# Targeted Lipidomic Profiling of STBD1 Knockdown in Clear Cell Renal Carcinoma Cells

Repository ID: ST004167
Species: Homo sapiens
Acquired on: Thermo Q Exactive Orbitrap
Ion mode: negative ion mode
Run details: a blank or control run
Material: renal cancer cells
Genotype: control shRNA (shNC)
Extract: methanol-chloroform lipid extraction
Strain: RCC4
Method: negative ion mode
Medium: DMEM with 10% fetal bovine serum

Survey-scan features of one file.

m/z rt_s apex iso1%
804.773 1241 3.2e4 -
668.799 1241 2.6e4 -
1018.752 1241 2.3e4 -
940.745 1241 2.0e4 -
717.795 1241 1.9e4 -
1086.739 1241 1.9e4 -
380.863 1241 1.9e4 -
1060.736 1241 1.7e4 -
649.807 1241 1.6e4 -
888.794 1241 1.3e4 -
720.801 1242 2.7e4 -
260.874 1242 2.6e4 -
328.861 1242 2.4e4 -
532.824 1242 2.1e4 -
928.774 1242 2.1e4 -
610.829 1242 2.1e4 -
584.826 1242 2.0e4 -
860.786 1242 2.0e4 -
792.801 1242 1.9e4 -
734.831 1242 1.4e4 -
452.863 1242 1.2e4 -
724.812 1244 2.3e4 -
656.828 1244 2.0e4 -
542.841 1244 1.4e4 -
312.876 1244 1.4e4 -
616.847 1246 1.7e4 -
548.859 1246 1.2e4 -
240.929 1247 1.3e4 -
222.791 1252 1.4e4 -
1265.982 1362 1.3e4 -
1465.970 1364 1.4e4 -
442.844 1365 1.1e4 -
348.870 1367 1.8e4 -
266.741 1367 1.6e4 -
854.831 1375 1.1e4 -
229.181 1376 1.2e4 -
630.811 1378 1.1e4 -
686.839 1395 1.1e4 -
574.850 1403 1.1e4 -
588.824 1403 1.1e4 -
